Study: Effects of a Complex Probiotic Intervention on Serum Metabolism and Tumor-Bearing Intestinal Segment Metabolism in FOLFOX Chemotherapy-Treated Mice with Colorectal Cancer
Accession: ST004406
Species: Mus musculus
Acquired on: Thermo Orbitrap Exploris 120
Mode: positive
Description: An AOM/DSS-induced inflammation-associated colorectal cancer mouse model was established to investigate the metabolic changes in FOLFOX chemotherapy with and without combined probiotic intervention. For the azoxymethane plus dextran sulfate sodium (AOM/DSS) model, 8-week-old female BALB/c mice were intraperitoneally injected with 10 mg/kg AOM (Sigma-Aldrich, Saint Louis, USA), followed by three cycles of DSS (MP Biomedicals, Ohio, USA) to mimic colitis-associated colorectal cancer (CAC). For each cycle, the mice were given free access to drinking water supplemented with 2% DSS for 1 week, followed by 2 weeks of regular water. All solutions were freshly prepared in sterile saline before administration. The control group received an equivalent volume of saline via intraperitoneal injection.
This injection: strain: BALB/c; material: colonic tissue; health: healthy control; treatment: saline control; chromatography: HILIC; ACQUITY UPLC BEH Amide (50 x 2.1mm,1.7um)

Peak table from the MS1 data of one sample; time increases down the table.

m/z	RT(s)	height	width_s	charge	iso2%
116.583	107	2.8e5	4	-	-
941.634	108	3.1e6	4	1	-
975.675	108	2.4e6	4	1	-
120.087	108	1.4e6	5	-	-
104.851	108	1.1e6	4	-	-
301.284	108	8.4e5	4	-	-
580.434	108	8.2e5	5	-	-
103.069	108	7.8e5	4	-	-
116.079	108	7.2e5	5	-	-
104.962	108	6.5e5	3	-	-
118.056	108	5.2e5	4	-	-
502.292	108	2.0e6	5	1	-
558.321	108	1.1e6	4	-	-
101.960	108	6.4e5	3	-	-
103.181	108	5.7e5	3	-	-
155.013	108	4.5e5	7	-	-
915.618	109	3.5e6	5	1	-
925.602	109	3.4e6	5	1	-
100.179	109	1.5e6	4	-	-
578.417	109	1.4e6	5	1	-
249.126	109	1.1e6	4	-	-
913.601	109	9.9e5	5	-	-
474.295	109	8.9e5	7	-	-
923.584	109	8.1e5	3	-	-
100.290	109	8.0e5	4	-	-
109.575	109	7.6e5	3	-	-
114.649	109	5.2e5	3	-	-
155.009	109	5.0e5	7	-	-
576.403	109	5.0e5	4	-	-
594.484	110	2.3e6	3	1	-
838.554	110	9.5e5	5	-	-
606.483	110	8.9e5	4	-	-
484.279	110	7.3e5	5	-	-
500.254	110	6.9e5	5	-	-
841.578	110	4.1e5	4	-	-
933.628	110	2.8e6	6	1	-
552.400	110	2.0e6	5	1	-
887.589	110	2.0e6	3	1	-
747.600	110	2.0e6	5	1	-
745.583	110	1.6e6	4	1	-
749.615	110	1.2e6	4	1	-
837.547	110	9.8e5	6	-	-
492.307	110	7.6e5	3	-	-
572.371	111	3.6e6	4	1	-
873.572	111	3.3e6	3	1	-
79.953	111	1.9e6	4	-	-
97.400	111	1.6e6	3	-	-
987.674	111	1.4e6	4	1	-
897.570	111	1.2e6	3	1	-
511.387	111	1.0e6	3	-	-
266.284	111	8.7e5	4	-	-
490.268	111	7.9e5	5	-	-
80.064	111	7.4e5	3	-	-
985.658	111	7.2e5	3	-	-
1005.630	111	6.6e5	6	1	-
981.626	111	6.4e5	4	-	-
1140.861	111	6.3e5	4	-	-
983.641	111	5.4e5	3	-	-
734.569	111	5.2e5	4	-	-
364.262	111	4.6e5	4	-	-
165.065	111	3.0e5	6	-	-
492.368	112	2.3e6	4	1	-
80.177	112	2.0e6	4	-	-
588.439	112	1.7e6	3	1	-
812.543	112	1.7e6	6	1	-
112.050	112	1.6e6	8	-	-
959.642	112	1.6e6	3	1	-
316.248	112	8.2e5	4	-	-
462.239	112	8.1e5	3	-	-
520.288	112	6.9e5	3	-	-
80.288	112	6.8e5	3	-	-
264.107	112	5.3e5	3	-	-
760.586	112	4.9e5	4	-	-
839.560	112	4.1e5	5	-	-
88.050	112	3.8e5	11	-	-
175.119	112	3.3e5	3	-	-
576.438	112	2.2e6	3	-	-
847.557	112	2.2e6	3	1	-
552.439	112	2.0e6	3	-	-
836.542	112	1.8e6	7	-	-
586.422	112	1.4e6	4	-	-
472.400	112	1.1e6	3	-	-
788.543	112	1.0e6	4	-	-
1047.733	112	9.9e5	3	-	-
814.556	112	9.6e5	5	-	-
582.423	112	9.4e5	3	-	-
691.537	112	9.4e5	3	-	-
840.573	112	7.4e5	6	-	-
707.567	112	7.2e5	3	-	-
335.221	112	5.9e5	3	-	-
317.210	112	4.8e5	3	-	-
614.383	112	3.9e5	3	-	-
131.094	112	3.9e5	3	-	-
116.070	112	3.4e5	5	-	-
183.061	112	3.2e5	3	-	-
163.050	112	2.8e5	5	-	-
550.422	113	2.8e6	3	1	-
165.051	113	2.5e6	4	-	-
692.363	113	2.3e6	3	-	-
560.406	113	2.0e6	4	-	-
